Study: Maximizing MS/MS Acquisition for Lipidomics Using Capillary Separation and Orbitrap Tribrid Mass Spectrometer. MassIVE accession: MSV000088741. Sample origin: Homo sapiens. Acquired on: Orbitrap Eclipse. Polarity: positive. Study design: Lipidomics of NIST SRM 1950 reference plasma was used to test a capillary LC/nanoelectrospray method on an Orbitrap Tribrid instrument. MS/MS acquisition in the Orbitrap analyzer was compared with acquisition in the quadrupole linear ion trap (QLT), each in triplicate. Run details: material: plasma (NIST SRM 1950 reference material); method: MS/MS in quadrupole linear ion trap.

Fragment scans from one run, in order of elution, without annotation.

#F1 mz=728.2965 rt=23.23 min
286.2940 = 339 | 185.0500 = 140 | 184.0700 = 999 | 86.0690 = 32

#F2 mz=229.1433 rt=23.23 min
150.8970 = 45 | 115.0400 = 66 | 114.0570 = 134 | 108.0990 = 45 | 100.1001 = 999 | 95.0610 = 47 | 88.0601 = 85 | 83.0120 = 45 | 73.0271 = 31 | 69.0200 = 196 | 57.0030 = 46 | 54.8911 = 79

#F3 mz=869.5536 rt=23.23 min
869.5601 = 884 | 823.5030 = 127 | 767.4580 = 140 | 757.6830 = 144 | 686.5270 = 173 | 686.2141 = 143 | 609.5650 = 947 | 601.0881 = 144 | 576.8130 = 163 | 341.2590 = 135 | 283.3260 = 121 | 183.9230 = 999 | 154.9821 = 237 | 85.0190 = 390

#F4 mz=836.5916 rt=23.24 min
580.3800 = 35 | 576.6550 = 186 | 575.6370 = 33 | 355.1650 = 42 | 354.0461 = 52 | 341.1530 = 38 | 223.0511 = 52 | 222.0741 = 75 | 186.1400 = 62 | 185.1151 = 194 | 184.0831 = 999

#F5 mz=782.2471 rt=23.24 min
520.4040 = 77 | 502.3630 = 64 | 183.9030 = 999 | 88.0120 = 188 | 87.1010 = 244

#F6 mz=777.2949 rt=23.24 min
761.3390 = 35 | 719.5230 = 445 | 595.5390 = 999 | 573.5751 = 270 | 301.2770 = 35 | 184.1181 = 70 | 146.9810 = 372 | 95.0430 = 32 | 86.1100 = 142

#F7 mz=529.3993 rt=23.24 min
512.5370 = 244 | 474.1690 = 33 | 369.3300 = 73 | 185.1090 = 230 | 184.0580 = 999 | 105.0471 = 207 | 104.0591 = 702

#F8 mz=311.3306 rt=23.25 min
239.0450 = 999 | 227.0700 = 99 | 225.0000 = 364 | 221.1181 = 726 | 111.0290 = 158 | 97.0311 = 261 | 91.0620 = 167 | 85.0300 = 109 | 83.0561 = 313 | 73.0480 = 209 | 71.0421 = 159 | 69.0491 = 334 | 56.9610 = 330 | 54.8961 = 183

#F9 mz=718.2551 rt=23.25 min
596.5131 = 660 | 574.8911 = 64 | 574.4780 = 90 | 260.1501 = 860 | 259.2380 = 999 | 258.2900 = 299 | 185.0220 = 178 | 184.0070 = 689 | 147.9160 = 36 | 146.9551 = 226

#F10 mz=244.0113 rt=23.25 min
226.1870 = 54 | 216.0500 = 77 | 214.0390 = 36 | 159.9021 = 218 | 157.9541 = 36 | 132.0360 = 50 | 130.0121 = 33 | 111.9790 = 69 | 84.9350 = 36 | 83.0660 = 999 | 73.0040 = 238 | 54.9590 = 822

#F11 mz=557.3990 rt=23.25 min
540.5690 = 68 | 502.3340 = 252 | 501.4340 = 61 | 476.3410 = 192 | 474.2740 = 999 | 473.4650 = 101 | 473.1580 = 88 | 446.2810 = 323 | 445.2340 = 122 | 411.4620 = 70 | 390.2581 = 202 | 389.2440 = 85 | 334.0900 = 152 | 333.1430 = 81

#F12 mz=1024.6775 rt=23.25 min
844.6711 = 53 | 520.5820 = 374 | 502.5201 = 158 | 282.3140 = 122 | 264.2440 = 999 | 256.2731 = 33 | 252.2650 = 115

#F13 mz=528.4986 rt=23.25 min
510.4300 = 127 | 472.2820 = 97 | 469.2120 = 49 | 345.3180 = 32 | 184.0331 = 407 | 142.0660 = 36 | 125.1291 = 47 | 104.1240 = 294 | 102.1060 = 999 | 86.1020 = 134 | 84.9550 = 124 | 71.0590 = 31

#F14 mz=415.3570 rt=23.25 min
345.6760 = 38 | 216.1421 = 46 | 205.1590 = 39 | 192.1470 = 43 | 191.1020 = 69 | 178.1140 = 49 | 177.0950 = 76 | 152.0140 = 80 | 151.0840 = 142 | 147.0051 = 35 | 135.1030 = 40 | 120.0380 = 626 | 119.0601 = 999 | 85.0551 = 46

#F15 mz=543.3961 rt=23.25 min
527.4841 = 59 | 489.9230 = 33 | 489.3841 = 629 | 489.0280 = 32 | 488.3530 = 150 | 433.2860 = 999 | 432.2860 = 464 | 431.1331 = 35 | 377.1820 = 39 | 376.2210 = 85 | 185.0090 = 35 | 184.0310 = 178 | 105.1041 = 45 | 104.0820 = 119

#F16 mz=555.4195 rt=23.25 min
555.4230 = 518 | 499.3900 = 851 | 443.3940 = 999 | 387.3060 = 211 | 331.2460 = 84 | 97.1171 = 58

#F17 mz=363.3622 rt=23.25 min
306.9771 = 75 | 250.9971 = 214 | 195.0950 = 30 | 167.1090 = 45 | 148.9971 = 999 | 123.0520 = 32 | 111.1400 = 38 | 95.1050 = 39 | 85.0060 = 45 | 81.0660 = 34 | 71.0611 = 65 | 68.9490 = 39 | 56.9390 = 332

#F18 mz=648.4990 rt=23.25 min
614.5560 = 132 | 593.3041 = 40 | 578.4510 = 163 | 558.6610 = 45 | 558.3040 = 53 | 557.4320 = 40 | 556.4440 = 44 | 502.3850 = 121 | 446.2561 = 62 | 341.2031 = 40 | 264.0911 = 47 | 222.2660 = 53 | 221.9251 = 43 | 184.0201 = 999

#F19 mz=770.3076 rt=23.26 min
646.5740 = 589 | 587.9051 = 90 | 587.5280 = 164 | 470.2140 = 51 | 420.8921 = 61 | 395.2331 = 58 | 314.3391 = 745 | 185.1520 = 180 | 184.0930 = 999 | 146.9420 = 177 | 123.0150 = 67 | 109.0950 = 69 | 95.0341 = 59 | 86.1230 = 80

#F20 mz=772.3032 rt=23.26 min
490.0290 = 421 | 369.0460 = 37 | 299.1310 = 138 | 294.9620 = 60 | 268.2371 = 152 | 238.9760 = 262 | 225.1120 = 162 | 221.0920 = 110 | 184.0901 = 999 | 148.9910 = 90 | 86.0110 = 100 | 83.0570 = 68 | 72.9850 = 40 | 68.9710 = 42

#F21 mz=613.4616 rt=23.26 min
559.4510 = 999 | 558.3260 = 278 | 503.4050 = 632 | 502.2360 = 195 | 468.4460 = 119 | 447.4600 = 252 | 446.3521 = 268 | 391.1950 = 111 | 352.3380 = 149 | 333.1910 = 133 | 331.1761 = 105 | 328.2951 = 186 | 272.1021 = 101 | 184.2240 = 156

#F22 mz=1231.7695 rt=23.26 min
804.4821 = 428 | 746.6260 = 266 | 745.7490 = 287 | 745.4240 = 225 | 622.5300 = 749 | 621.4570 = 946 | 596.3250 = 310 | 522.5110 = 218 | 503.3990 = 307 | 502.3311 = 999 | 461.6901 = 228 | 264.1411 = 228 | 197.9880 = 252 | 86.1020 = 397

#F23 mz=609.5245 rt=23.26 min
591.4860 = 87 | 553.3990 = 632 | 521.3511 = 217 | 497.2461 = 999 | 465.2400 = 468 | 441.2191 = 93 | 239.0711 = 57 | 227.0130 = 50 | 214.9950 = 172 | 169.0611 = 39 | 158.8660 = 70 | 148.8650 = 41 | 85.0860 = 195 | 71.0851 = 168

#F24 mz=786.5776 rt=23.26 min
187.0511 = 95 | 186.0831 = 390 | 185.0511 = 443 | 184.0710 = 999

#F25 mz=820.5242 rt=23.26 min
762.5780 = 999 | 761.5441 = 83 | 638.7370 = 52 | 638.3280 = 84 | 600.4570 = 130 | 599.5161 = 46 | 186.0421 = 59 | 185.1260 = 109 | 184.0500 = 715 | 163.9550 = 57 | 162.9431 = 867 | 87.0831 = 58 | 86.0430 = 440 | 71.0860 = 43

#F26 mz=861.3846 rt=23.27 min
601.5601 = 999 | 265.1900 = 49 | 263.1990 = 34 | 184.0420 = 130 | 147.0330 = 32 | 135.0840 = 40 | 110.8650 = 39 | 95.0881 = 80 | 85.0370 = 38 | 81.0080 = 58

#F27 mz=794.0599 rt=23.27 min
746.4371 = 92 | 745.4531 = 132 | 622.4711 = 244 | 621.4670 = 222 | 600.6350 = 65 | 599.4341 = 34 | 503.4150 = 64 | 502.3481 = 43 | 195.9751 = 32 | 185.0380 = 77 | 184.0090 = 999 | 146.9131 = 145 | 86.1150 = 90

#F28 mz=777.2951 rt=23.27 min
720.4811 = 360 | 719.5840 = 54 | 596.5300 = 999 | 595.5051 = 129 | 574.6151 = 250 | 573.5170 = 40 | 184.0211 = 237 | 146.8701 = 346

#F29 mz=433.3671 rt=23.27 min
415.2410 = 220 | 377.1610 = 679 | 321.0630 = 248 | 167.0330 = 984 | 150.9910 = 350 | 148.9290 = 691 | 135.0260 = 311 | 120.1220 = 560 | 119.0291 = 999 | 97.0950 = 411 | 83.0290 = 394 | 71.0260 = 985 | 69.0360 = 189 | 57.0551 = 475

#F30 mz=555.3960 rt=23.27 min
499.3820 = 896 | 443.2640 = 999 | 387.1811 = 243 | 331.2720 = 62 | 97.0680 = 82

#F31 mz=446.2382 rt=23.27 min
428.3660 = 180 | 359.9620 = 685 | 359.3590 = 99 | 358.8650 = 168 | 342.0440 = 132 | 205.2010 = 99 | 204.2110 = 208 | 203.2350 = 83 | 166.9510 = 117 | 149.0260 = 152 | 138.9951 = 109 | 99.0790 = 999 | 91.0090 = 214 | 72.9770 = 193

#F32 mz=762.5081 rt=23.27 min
622.5031 = 259 | 302.2631 = 44 | 287.2550 = 36 | 185.0180 = 203 | 184.0300 = 999 | 95.0800 = 54 | 86.0720 = 47 | 83.0190 = 38 | 81.0630 = 33

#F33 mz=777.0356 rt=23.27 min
760.3381 = 557 | 522.0460 = 582 | 300.2990 = 999 | 239.1780 = 471 | 238.2100 = 141 | 137.1201 = 94 | 123.1000 = 181 | 109.1031 = 276 | 97.0961 = 149 | 95.0581 = 337 | 85.0960 = 185 | 83.0130 = 204 | 81.0620 = 250 | 70.9790 = 167

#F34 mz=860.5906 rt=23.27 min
518.4550 = 44 | 506.4450 = 37 | 502.3740 = 36 | 287.9030 = 39 | 262.2111 = 100 | 186.1240 = 90 | 185.0860 = 258 | 184.0730 = 999 | 125.0690 = 33 | 104.0960 = 53 | 99.9910 = 47 | 81.0701 = 33

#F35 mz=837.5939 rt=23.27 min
778.4800 = 32 | 654.5101 = 32 | 651.4770 = 33 | 577.6680 = 98 | 574.4501 = 33 | 573.9690 = 34 | 437.9370 = 32 | 282.2080 = 51 | 222.0861 = 44 | 186.0820 = 160 | 185.0980 = 197 | 184.0551 = 999

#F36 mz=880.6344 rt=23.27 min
697.4660 = 278 | 603.5121 = 247 | 556.5500 = 395 | 538.9771 = 184 | 538.5551 = 999 | 518.2861 = 190 | 502.2860 = 807 | 318.2570 = 128 | 300.2350 = 213 | 283.9701 = 229 | 282.0460 = 205 | 265.2120 = 129 | 184.0161 = 387 | 104.1081 = 233

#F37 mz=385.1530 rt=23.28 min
331.1300 = 585 | 241.0941 = 339 | 227.0750 = 999 | 226.0560 = 231 | 225.1080 = 297 | 223.0440 = 330 | 222.0970 = 278 | 166.9810 = 223 | 149.0780 = 213 | 109.0231 = 395 | 97.0260 = 316 | 91.0430 = 292 | 73.0330 = 227 | 56.9750 = 241

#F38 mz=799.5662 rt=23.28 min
523.2181 = 34 | 502.3931 = 33 | 185.0860 = 120 | 183.9751 = 999 | 86.0660 = 56

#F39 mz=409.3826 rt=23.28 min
353.1330 = 550 | 297.1110 = 216 | 270.9380 = 460 | 228.9951 = 999 | 191.1690 = 162 | 137.1680 = 199 | 123.1181 = 223 | 109.0991 = 206 | 97.1320 = 469 | 95.0750 = 339 | 83.0680 = 247 | 81.0230 = 364 | 68.9630 = 322 | 56.9910 = 364

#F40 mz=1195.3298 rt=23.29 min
921.7100 = 77 | 804.6090 = 172 | 745.6461 = 478 | 621.5101 = 999 | 619.7580 = 105 | 599.4861 = 208 | 502.4310 = 71 | 465.1640 = 89 | 439.3781 = 66 | 356.9840 = 123 | 212.9760 = 78 | 146.9781 = 168 | 108.9710 = 71 | 95.1210 = 56

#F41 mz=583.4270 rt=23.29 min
527.3580 = 999 | 471.3390 = 252

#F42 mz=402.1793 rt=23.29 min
347.1620 = 210 | 314.1180 = 205 | 296.1901 = 392 | 295.0730 = 134 | 240.1820 = 171 | 239.7621 = 130 | 239.1640 = 270 | 226.0150 = 465 | 225.0180 = 355 | 222.0880 = 227 | 171.1780 = 245 | 148.9710 = 137 | 100.0790 = 438 | 99.0300 = 999

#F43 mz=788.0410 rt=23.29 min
578.0740 = 180 | 560.0070 = 205 | 534.0471 = 521 | 533.6620 = 166 | 490.1200 = 684 | 292.2190 = 235 | 267.2040 = 903 | 185.1151 = 244 | 184.1110 = 999 | 123.0500 = 155 | 109.0591 = 297 | 95.1270 = 357 | 81.0240 = 239 | 71.0250 = 246

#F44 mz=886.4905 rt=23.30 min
840.5281 = 137 | 626.3651 = 79 | 503.3810 = 457 | 502.3361 = 999 | 443.2870 = 86 | 339.2090 = 95 | 288.2780 = 87 | 287.9590 = 174 | 287.0660 = 180 | 261.9100 = 76 | 259.9910 = 55 | 243.9820 = 219 | 242.9870 = 124 | 184.1120 = 90

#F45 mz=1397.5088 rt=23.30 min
800.1100 = 169 | 675.9291 = 999 | 674.9000 = 301 | 648.7930 = 739 | 648.0720 = 205 | 630.9250 = 169 | 616.8671 = 859 | 589.7670 = 142 | 588.8760 = 181 | 575.0400 = 208 | 546.7991 = 203 | 532.8350 = 156 | 490.6820 = 142 | 462.6560 = 205

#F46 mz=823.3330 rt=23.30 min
764.5060 = 999 | 689.0590 = 181 | 640.6980 = 210 | 534.0610 = 315 | 521.2600 = 409 | 502.2130 = 175 | 497.0811 = 189 | 492.0050 = 256 | 489.6810 = 231 | 184.9801 = 201 | 184.0500 = 775 | 164.9970 = 333 | 86.0530 = 482 | 70.8800 = 210

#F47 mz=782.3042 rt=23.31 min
600.5690 = 34 | 521.3590 = 66 | 520.3550 = 41 | 503.3741 = 55 | 502.4000 = 34 | 185.9080 = 37 | 183.8680 = 999 | 183.1250 = 71

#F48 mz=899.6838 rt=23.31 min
782.4980 = 145 | 776.2760 = 60 | 717.5190 = 60 | 607.6331 = 50 | 599.4560 = 48 | 518.1291 = 56 | 503.3050 = 46 | 334.2851 = 93 | 301.1221 = 155 | 300.7800 = 124 | 268.0921 = 64 | 201.2120 = 49 | 184.0130 = 999 | 104.0760 = 142

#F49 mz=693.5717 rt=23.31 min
187.0450 = 170 | 186.0120 = 638 | 185.0240 = 509 | 184.0341 = 999 | 86.1100 = 67

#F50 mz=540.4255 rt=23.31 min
522.4830 = 38 | 487.5340 = 46 | 340.3400 = 999 | 302.2250 = 41 | 300.9820 = 69 | 300.2401 = 93 | 284.2190 = 42 | 283.2870 = 248 | 184.1210 = 41 | 133.0290 = 79 | 123.1610 = 189 | 102.0810 = 52 | 89.0390 = 52 | 84.9961 = 39

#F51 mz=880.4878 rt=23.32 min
697.6310 = 166 | 603.5601 = 378 | 599.5040 = 145 | 556.5350 = 407 | 538.5590 = 643 | 518.3820 = 300 | 502.4160 = 999 | 307.7890 = 165 | 300.3350 = 171 | 283.9870 = 351 | 282.1580 = 472 | 184.0501 = 553 | 104.1001 = 413 | 86.1090 = 237

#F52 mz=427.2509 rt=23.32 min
229.0020 = 39 | 203.1040 = 999 | 185.1210 = 304 | 149.0941 = 31 | 139.1261 = 293 | 97.1131 = 33 | 81.0770 = 37 | 57.0140 = 90

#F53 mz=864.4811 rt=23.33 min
787.5570 = 330 | 514.2020 = 387 | 512.2361 = 339 | 510.1241 = 215 | 502.6731 = 173 | 502.2770 = 999 | 363.1820 = 281 | 345.0930 = 356 | 331.1071 = 444 | 327.1420 = 253 | 324.0611 = 167 | 267.9920 = 624 | 184.0331 = 386 | 86.1030 = 733

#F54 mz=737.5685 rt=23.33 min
737.5640 = 304 | 394.4520 = 55 | 368.3370 = 999 | 328.3650 = 33 | 184.9720 = 58 | 184.1351 = 504 | 183.8100 = 46 | 123.0780 = 85

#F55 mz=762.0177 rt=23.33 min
745.6031 = 64 | 522.1810 = 78 | 521.2810 = 681 | 507.3510 = 90 | 502.6000 = 109 | 502.2431 = 133 | 465.0100 = 55 | 462.0901 = 66 | 314.2761 = 55 | 280.8791 = 83 | 264.2560 = 59 | 184.0930 = 999 | 103.9990 = 60 | 85.9280 = 321

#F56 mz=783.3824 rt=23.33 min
600.6011 = 459 | 599.5280 = 77 | 521.3760 = 915 | 520.3950 = 585 | 503.3430 = 797 | 502.3440 = 504 | 443.4290 = 72 | 185.7800 = 999 | 125.9980 = 612 | 105.0460 = 639 | 99.9910 = 206 | 99.0110 = 234 | 96.9331 = 205 | 95.0630 = 210

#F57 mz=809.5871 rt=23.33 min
503.4530 = 78 | 502.3800 = 190 | 305.9171 = 128 | 186.0470 = 63 | 185.0700 = 187 | 184.0390 = 999 | 104.0830 = 41 | 86.0100 = 106

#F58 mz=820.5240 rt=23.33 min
764.3041 = 46 | 763.4950 = 654 | 762.4300 = 69 | 639.4371 = 113 | 600.3360 = 52 | 562.3651 = 46 | 502.2910 = 51 | 461.6821 = 42 | 184.9861 = 54 | 184.0410 = 999 | 183.0710 = 43 | 164.8330 = 177 | 162.9350 = 151 | 85.9780 = 330

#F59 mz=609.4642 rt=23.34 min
271.0880 = 196 | 215.1431 = 999 | 158.9700 = 224 | 97.0770 = 34

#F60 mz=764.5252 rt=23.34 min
706.4351 = 30 | 624.6470 = 207 | 576.5430 = 113 | 523.1810 = 41 | 502.2900 = 51 | 338.3441 = 67 | 337.2170 = 66 | 185.0100 = 91 | 184.0170 = 999 | 125.0950 = 58 | 109.1270 = 37 | 95.0870 = 77 | 86.0241 = 61 | 81.0060 = 48

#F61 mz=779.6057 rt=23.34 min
720.5580 = 454 | 719.4920 = 44 | 596.5370 = 999 | 595.4960 = 151 | 574.6100 = 286 | 573.5720 = 42 | 184.0851 = 362 | 147.8981 = 32 | 146.9861 = 433 | 86.1090 = 188

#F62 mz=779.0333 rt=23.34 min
721.1710 = 39 | 720.5421 = 398 | 719.4350 = 144 | 596.5330 = 999 | 595.5430 = 151 | 574.9900 = 41 | 574.5250 = 294 | 463.2130 = 42 | 287.3170 = 205 | 286.3590 = 164 | 184.0201 = 164 | 146.9730 = 585 | 86.0520 = 236 | 70.9330 = 76

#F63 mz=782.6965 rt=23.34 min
599.5441 = 245 | 520.4011 = 592 | 502.4170 = 535 | 185.8330 = 89 | 182.9270 = 806 | 128.0030 = 166 | 126.8780 = 166 | 125.9440 = 503 | 106.9300 = 165 | 105.9330 = 157 | 105.0800 = 252 | 98.0350 = 79 | 95.9170 = 114 | 87.0700 = 999

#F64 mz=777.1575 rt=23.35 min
760.2250 = 209 | 607.0900 = 138 | 579.8910 = 115 | 522.1800 = 120 | 515.9230 = 132 | 511.7830 = 165 | 469.8820 = 109 | 427.7461 = 101 | 300.2500 = 279 | 239.2290 = 204 | 184.0520 = 999 | 95.0750 = 101 | 86.0630 = 85 | 81.0331 = 139

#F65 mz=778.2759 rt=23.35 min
719.5420 = 456 | 595.5370 = 999 | 573.5920 = 285 | 463.2541 = 40 | 286.2661 = 35 | 184.0851 = 92 | 146.9621 = 403

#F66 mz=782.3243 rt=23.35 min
521.3710 = 44 | 520.3450 = 30 | 503.3790 = 33 | 183.8420 = 999 | 104.8880 = 45 | 88.0570 = 192

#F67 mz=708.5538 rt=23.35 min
658.3890 = 41 | 650.5181 = 49 | 419.9221 = 47 | 340.3911 = 47 | 262.3210 = 51 | 185.0061 = 138 | 184.0840 = 999 | 86.0250 = 95

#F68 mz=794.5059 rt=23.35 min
735.4850 = 184 | 573.6320 = 31 | 524.2090 = 40 | 185.0200 = 39 | 184.1380 = 999 | 162.8891 = 157 | 86.1001 = 123

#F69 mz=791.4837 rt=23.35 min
745.3710 = 53 | 732.4760 = 141 | 621.4111 = 61 | 608.5270 = 449 | 607.5320 = 61 | 595.5640 = 49 | 521.3510 = 369 | 462.1180 = 38 | 185.0720 = 100 | 184.0681 = 999 | 147.0480 = 102 | 104.1130 = 35 | 85.9940 = 144

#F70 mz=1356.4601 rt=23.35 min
675.8710 = 421 | 648.8690 = 284 | 633.8410 = 347 | 616.8800 = 458 | 605.9070 = 482 | 588.9570 = 999 | 574.7660 = 561 | 563.8460 = 320 | 546.8340 = 960 | 545.8561 = 408 | 532.8680 = 523 | 504.7850 = 567 | 462.9471 = 346 | 104.1080 = 363

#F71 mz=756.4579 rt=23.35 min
573.5040 = 38 | 500.4420 = 32 | 496.3480 = 76 | 478.4250 = 31 | 183.8090 = 999 | 182.9960 = 70 | 87.0500 = 216

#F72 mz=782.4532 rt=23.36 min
185.9190 = 420 | 184.9840 = 999 | 184.0050 = 918

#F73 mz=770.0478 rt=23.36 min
507.9370 = 286 | 491.1010 = 257 | 465.8351 = 241 | 356.0720 = 287 | 295.0961 = 259 | 240.2401 = 455 | 239.0180 = 571 | 225.0760 = 983 | 221.1300 = 400 | 185.2071 = 418 | 184.0310 = 999 | 148.9281 = 397 | 86.1121 = 366 | 69.0640 = 237

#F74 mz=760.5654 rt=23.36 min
187.0580 = 62 | 186.0591 = 260 | 185.0641 = 277 | 183.9760 = 999 | 86.1171 = 61

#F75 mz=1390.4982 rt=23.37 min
923.1470 = 334 | 727.3491 = 359 | 676.0240 = 742 | 649.8391 = 303 | 634.0671 = 491 | 633.0810 = 272 | 616.9700 = 348 | 573.8440 = 444 | 548.9410 = 295 | 547.0901 = 591 | 546.6791 = 472 | 520.7640 = 475 | 489.0800 = 352 | 184.0331 = 999

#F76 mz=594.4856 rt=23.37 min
538.4451 = 163 | 184.0100 = 212 | 125.0320 = 42 | 104.1261 = 999

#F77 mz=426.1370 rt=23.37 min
383.7071 = 116 | 355.8100 = 382 | 349.1721 = 250 | 289.2830 = 72 | 270.9770 = 802 | 231.0150 = 95 | 228.9780 = 999 | 202.1210 = 108 | 184.0441 = 86 | 101.0970 = 181 | 100.1101 = 93 | 94.9400 = 96 | 85.0980 = 133 | 56.9480 = 149

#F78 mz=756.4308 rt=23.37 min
573.5590 = 42 | 500.4000 = 34 | 496.3880 = 87 | 478.3670 = 36 | 183.8520 = 999 | 183.1070 = 92

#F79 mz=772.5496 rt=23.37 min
604.1100 = 32 | 491.1040 = 52 | 489.9751 = 59 | 268.3351 = 31 | 239.0460 = 55 | 224.9581 = 52 | 220.9280 = 35 | 185.0641 = 112 | 184.0820 = 999 | 86.0980 = 55

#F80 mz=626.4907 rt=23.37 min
571.4270 = 515 | 340.3650 = 325 | 298.3030 = 287 | 296.9651 = 410 | 240.1100 = 423 | 239.0521 = 486 | 226.1090 = 305 | 225.0310 = 336 | 223.0720 = 381 | 220.9420 = 588 | 216.0431 = 456 | 215.1560 = 999 | 123.1330 = 362 | 81.0190 = 352

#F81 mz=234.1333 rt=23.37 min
217.0540 = 999 | 198.9270 = 124 | 173.1181 = 949 | 155.0571 = 773 | 147.0640 = 88 | 129.0570 = 127 | 117.0160 = 87 | 111.0201 = 539 | 99.1220 = 126 | 88.9030 = 156 | 82.9500 = 160 | 71.0041 = 123 | 56.9830 = 140 | 54.9400 = 194

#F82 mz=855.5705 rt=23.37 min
796.4901 = 321 | 672.5760 = 999 | 672.2020 = 77 | 671.5151 = 136 | 650.5171 = 80 | 571.4700 = 38 | 490.2131 = 33 | 285.0790 = 60 | 284.0490 = 42 | 282.9471 = 84 | 185.0051 = 58 | 184.0831 = 457 | 146.9240 = 260 | 87.1130 = 48

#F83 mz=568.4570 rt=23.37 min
512.3691 = 40 | 394.3810 = 46 | 368.3741 = 999 | 311.2600 = 110 | 184.1111 = 70 | 123.1530 = 155 | 110.1391 = 47 | 109.0801 = 173 | 104.0870 = 54 | 81.0150 = 37

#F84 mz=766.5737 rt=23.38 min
766.5790 = 194 | 707.4440 = 79 | 625.5860 = 118 | 583.5410 = 174 | 561.6050 = 58 | 338.2520 = 36 | 185.0170 = 39 | 184.0860 = 999 | 147.0190 = 102 | 86.1030 = 68

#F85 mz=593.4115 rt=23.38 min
576.5171 = 44 | 537.3480 = 999 | 481.8010 = 68 | 481.3530 = 257 | 425.2350 = 54 | 355.0381 = 52 | 347.1511 = 178 | 285.1930 = 45 | 184.0311 = 136 | 135.0350 = 63 | 104.9770 = 70 | 104.1200 = 161 | 102.0630 = 45 | 82.9770 = 49

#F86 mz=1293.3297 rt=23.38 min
772.3560 = 999 | 702.1540 = 185 | 674.2850 = 147 | 660.9691 = 107 | 616.6900 = 103 | 534.3050 = 185 | 533.9080 = 508 | 532.7950 = 114 | 490.7211 = 126 | 490.2810 = 343 | 489.8940 = 591 | 421.0590 = 146 | 294.2700 = 519 | 182.0700 = 120

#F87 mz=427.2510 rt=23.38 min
298.0050 = 110 | 282.0400 = 79 | 266.0731 = 87 | 229.9830 = 182 | 229.0270 = 201 | 204.0970 = 614 | 203.1690 = 999 | 186.1201 = 172 | 185.0730 = 297 | 140.1131 = 169 | 139.1171 = 299 | 121.1080 = 115 | 71.0760 = 188 | 56.9981 = 140

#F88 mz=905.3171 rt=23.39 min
846.3340 = 37 | 722.3911 = 122 | 661.9811 = 40 | 570.6421 = 51 | 432.2170 = 49 | 310.2500 = 195 | 306.9600 = 154 | 305.9451 = 215 | 289.9630 = 43 | 267.2841 = 999 | 184.1191 = 47 | 147.1291 = 59 | 126.1031 = 37 | 108.9170 = 40

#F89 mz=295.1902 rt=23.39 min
277.2401 = 33 | 226.9931 = 200 | 225.0350 = 999 | 221.0930 = 54 | 91.0670 = 216 | 73.0350 = 240 | 57.0140 = 145

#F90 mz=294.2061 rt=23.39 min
277.1970 = 67 | 221.0940 = 999 | 203.0100 = 301 | 179.1411 = 82 | 175.1141 = 76 | 164.9670 = 171 | 161.0910 = 443 | 156.9001 = 97 | 149.9991 = 52 | 123.9700 = 105 | 122.9320 = 122 | 101.0910 = 85 | 58.8961 = 54 | 56.9641 = 265

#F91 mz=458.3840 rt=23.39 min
402.2260 = 452 | 311.2801 = 82 | 308.3120 = 430 | 203.0890 = 488 | 199.0980 = 358 | 185.1510 = 72 | 181.0251 = 446 | 153.0591 = 208 | 132.9930 = 72 | 127.0340 = 999 | 109.1251 = 177 | 88.8821 = 80 | 71.0491 = 98 | 56.9230 = 80
